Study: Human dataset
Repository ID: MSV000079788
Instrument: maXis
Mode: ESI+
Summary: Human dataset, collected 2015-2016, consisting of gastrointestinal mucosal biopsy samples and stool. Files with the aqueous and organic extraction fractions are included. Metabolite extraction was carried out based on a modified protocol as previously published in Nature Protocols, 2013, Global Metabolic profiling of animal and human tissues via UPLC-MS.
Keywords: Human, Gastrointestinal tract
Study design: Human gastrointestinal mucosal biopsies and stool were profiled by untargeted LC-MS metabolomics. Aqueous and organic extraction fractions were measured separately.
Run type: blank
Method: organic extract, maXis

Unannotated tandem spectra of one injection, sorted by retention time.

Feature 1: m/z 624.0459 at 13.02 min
strong (>30%): 622.043
medium (5-30%): 393.977 477.999 540.017 558.027
weak (<5%): 331.962 351.967 413.987 415.983 476.004 624.046

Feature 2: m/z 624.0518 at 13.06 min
strong (>30%): 622.049
medium (5-30%): 478.003 540.023
weak (<5%): 289.951 331.964 393.983 413.989 455.999 476.006 541.025 558.032 624.055

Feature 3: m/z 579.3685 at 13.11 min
strong (>30%): 579.363
medium (5-30%): 107.968 109.107 158.978 159.972 162.915 175.018 185.893 224.886 229.121 243.093 282.862 283.826 294.950 299.312 315.146 326.001 343.229 373.248 410.208 411.215 413.253 419.899 443.253 444.367 515.288 576.361 577.436

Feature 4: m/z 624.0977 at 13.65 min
strong (>30%): 622.090
medium (5-30%): 476.038 540.058 558.070 624.095
weak (<5%): 267.965 289.971 291.966 331.984 374.001 394.012 414.013 416.009 456.035 478.038 479.039 541.062 559.075

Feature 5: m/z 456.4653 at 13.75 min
strong (>30%): 456.464
medium (5-30%): 124.980 132.998 135.122 158.979 162.067 173.108 184.910 185.901 210.041 234.052 246.214 315.230 322.277 323.248 323.284 343.244 344.258 345.197 345.343 347.237 375.228 394.965 404.307 411.292 417.234 431.651 454.491

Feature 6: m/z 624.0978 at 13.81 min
strong (>30%): 622.090
medium (5-30%): 394.008 476.035 478.037 540.058 558.075
weak (<5%): 248.940 287.975 289.967 290.957 414.017 416.015 456.031 458.030 541.068 559.076 624.091

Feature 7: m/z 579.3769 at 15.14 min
strong (>30%): 579.376
medium (5-30%): 158.968 175.002 175.042 232.921 243.087 255.083 262.894 307.058 311.133 327.251 328.240 343.232 345.253 373.244 409.207 412.087 425.195 441.152 443.175 453.220 511.435 576.545 577.270

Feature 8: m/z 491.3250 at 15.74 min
strong (>30%): 134.029 142.060 148.987 155.019 158.974 163.085 183.072 189.185 217.095 219.071 221.167 241.056 287.176 305.224 315.198 321.152 321.247 323.260 331.163 343.256 357.161 357.232 400.423 405.186 405.230 449.237 488.386 489.357

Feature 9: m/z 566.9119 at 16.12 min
strong (>30%): 158.971
medium (5-30%): 125.099 163.013 184.899 200.985 203.101 226.957 249.011 250.890 252.893 255.076 259.927 274.888 284.836 289.980 294.948 298.999 310.954 314.018 327.238 349.168 355.206 363.940 397.303 399.184 501.418 564.319 564.416

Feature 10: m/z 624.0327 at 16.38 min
strong (>30%): 622.029
medium (5-30%): 477.990 540.004
weak (<5%): 331.953 351.962 393.969 413.978 455.987 475.994 558.016 624.033

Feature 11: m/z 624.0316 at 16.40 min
strong (>30%): 622.029
medium (5-30%): 477.989 540.005 558.015
weak (<5%): 393.969 413.976 415.972 455.986 475.992 624.031

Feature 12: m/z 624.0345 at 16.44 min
strong (>30%): 622.029
medium (5-30%): 477.988 540.006 558.016
weak (<5%): 393.971 413.975 415.971 455.987 475.993 624.034

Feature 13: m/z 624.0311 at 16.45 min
strong (>30%): 622.029
medium (5-30%): 477.989 540.005
weak (<5%): 393.970 415.971 475.991 558.015 624.032

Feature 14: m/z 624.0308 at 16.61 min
strong (>30%): 622.028
medium (5-30%): 477.988 540.004
weak (<5%): 331.954 393.970 413.976 415.971 455.985 475.993 558.014 624.031

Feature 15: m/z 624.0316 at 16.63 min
strong (>30%): 622.029
medium (5-30%): 540.004
weak (<5%): 393.969 413.975 455.986 475.992 477.987 558.015 624.031

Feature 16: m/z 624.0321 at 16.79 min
strong (>30%): 622.029
medium (5-30%): 540.004
weak (<5%): 331.952 393.968 415.971 455.985 475.992 477.988 558.014 624.031
